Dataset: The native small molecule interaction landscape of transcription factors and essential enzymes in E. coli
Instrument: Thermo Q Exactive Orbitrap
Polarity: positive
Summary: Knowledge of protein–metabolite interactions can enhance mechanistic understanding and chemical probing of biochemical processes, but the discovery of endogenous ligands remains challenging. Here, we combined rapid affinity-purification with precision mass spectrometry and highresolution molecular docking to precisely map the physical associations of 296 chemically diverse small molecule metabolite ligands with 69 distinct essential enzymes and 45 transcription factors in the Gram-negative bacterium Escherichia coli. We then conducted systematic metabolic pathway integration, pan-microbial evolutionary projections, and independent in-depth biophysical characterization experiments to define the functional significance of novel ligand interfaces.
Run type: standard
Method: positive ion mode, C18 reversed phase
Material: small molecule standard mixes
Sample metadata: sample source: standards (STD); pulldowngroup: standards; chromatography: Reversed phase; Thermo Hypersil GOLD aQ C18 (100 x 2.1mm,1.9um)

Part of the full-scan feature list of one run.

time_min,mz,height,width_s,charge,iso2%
3.52,232.040,4.7e4,4,-,-
3.52,293.051,4.6e4,6,-,-
3.52,288.066,4.6e4,4,-,-
3.52,292.043,4.2e4,4,-,-
3.52,420.196,4.2e4,4,-,-
3.52,269.087,4.1e4,4,-,-
3.52,376.999,4.1e4,4,-,-
3.52,237.043,4.0e4,4,-,-
3.52,339.039,3.9e4,4,-,-
3.52,261.109,3.7e4,4,-,-
3.52,302.169,3.7e4,6,-,-
3.52,219.108,3.6e4,6,-,-
3.52,236.046,3.6e4,4,-,-
3.52,231.090,3.5e4,4,-,-
3.52,203.022,3.5e4,3,-,-
3.52,295.079,3.3e4,4,-,-
3.52,277.069,3.1e4,6,-,-
3.52,321.022,2.9e4,4,-,-
3.52,203.086,2.9e4,4,-,-
3.52,363.991,2.7e4,4,-,-
3.52,363.208,2.3e4,7,-,-
3.52,335.040,2.3e4,8,-,-
3.52,293.137,2.0e4,18,-,-
3.52,259.063,1.8e4,4,-,-
3.52,205.017,1.8e4,14,-,-
3.54,377.171,1.3e5,4,-,-
3.54,413.157,1.0e5,4,-,-
3.54,389.190,6.1e4,7,-,-
3.54,385.179,4.7e4,4,-,-
3.54,345.218,2.7e4,9,-,-
3.54,274.163,2.0e4,13,-,-
3.56,367.169,1.8e5,6,1,-
3.56,338.179,1.2e5,21,1,-
3.56,259.097,1.1e5,6,-,-
3.56,304.185,1.1e5,7,-,-
3.56,303.134,1.0e5,4,-,-
3.56,225.112,5.9e4,12,-,-
3.56,486.228,5.7e4,4,-,-
3.56,438.261,5.3e4,9,-,-
3.56,275.058,4.6e4,7,-,-
3.56,378.219,3.9e4,7,-,-
3.56,429.152,3.6e4,16,-,-
3.56,299.092,3.0e4,4,-,-
3.56,217.144,2.8e4,6,-,-
3.56,418.190,2.0e4,6,-,-
3.56,203.128,1.8e4,10,-,-
3.56,284.132,1.8e4,6,-,-
3.56,229.087,1.7e4,4,-,-
3.58,321.182,7.1e4,6,-,-
3.58,449.247,5.9e4,6,-,-
3.58,412.199,5.6e4,6,-,-
3.58,249.113,4.7e4,15,-,-
3.58,183.081,2.3e4,31,-,-
3.58,321.197,2.2e4,4,-,-
3.58,231.102,1.9e4,12,-,-
3.58,176.144,1.7e4,14,-,-
3.60,466.229,2.3e5,6,1,-
3.60,471.185,2.3e5,4,1,-
3.60,208.080,2.0e5,6,-,-
3.60,381.239,1.8e5,9,1,-
3.60,462.243,1.8e5,7,1,-
3.60,309.132,7.4e4,6,-,-
3.60,267.121,6.9e4,8,-,-
3.60,401.211,5.1e4,4,-,-
3.60,450.242,4.9e4,6,-,-
3.60,503.122,4.6e4,4,-,-
3.60,355.118,4.3e4,4,-,-
3.60,345.155,4.0e4,6,-,-
3.60,396.175,4.0e4,6,-,-
3.60,363.166,3.9e4,4,-,-
3.60,175.115,3.7e4,6,-,-
3.60,233.067,3.4e4,6,-,-
3.60,263.089,3.2e4,6,-,-
3.60,309.254,3.1e4,6,-,-
3.60,315.195,3.0e4,6,-,-
3.60,431.192,3.0e4,4,-,-
3.60,370.137,2.8e4,12,-,-
3.60,251.070,2.6e4,12,-,-
3.60,275.040,2.3e4,9,-,-
3.60,350.140,1.8e4,4,-,-
3.60,248.901,1.7e4,18,-,-
3.60,151.076,1.7e4,10,-,-
3.62,453.287,4.5e4,7,-,-
3.62,413.224,3.6e4,6,-,-
3.62,279.066,1.8e4,6,-,-
3.63,363.228,1.8e5,7,1,-
3.63,347.249,8.2e4,7,1,-
3.63,158.027,4.8e4,7,-,-
3.63,383.200,4.2e4,4,-,-
3.63,226.123,3.7e4,4,-,-
3.63,244.134,3.4e4,4,-,-
3.63,422.244,2.6e4,13,-,-
3.63,331.148,2.5e4,6,-,-
3.63,230.995,1.8e4,20,-,-
3.65,237.098,8.2e4,8,-,-
3.65,272.144,8.0e4,10,1,-
3.65,365.244,7.4e4,9,1,-
3.65,395.201,4.9e4,7,-,-
3.65,280.206,3.6e4,9,-,-
3.65,320.234,2.2e4,4,-,-
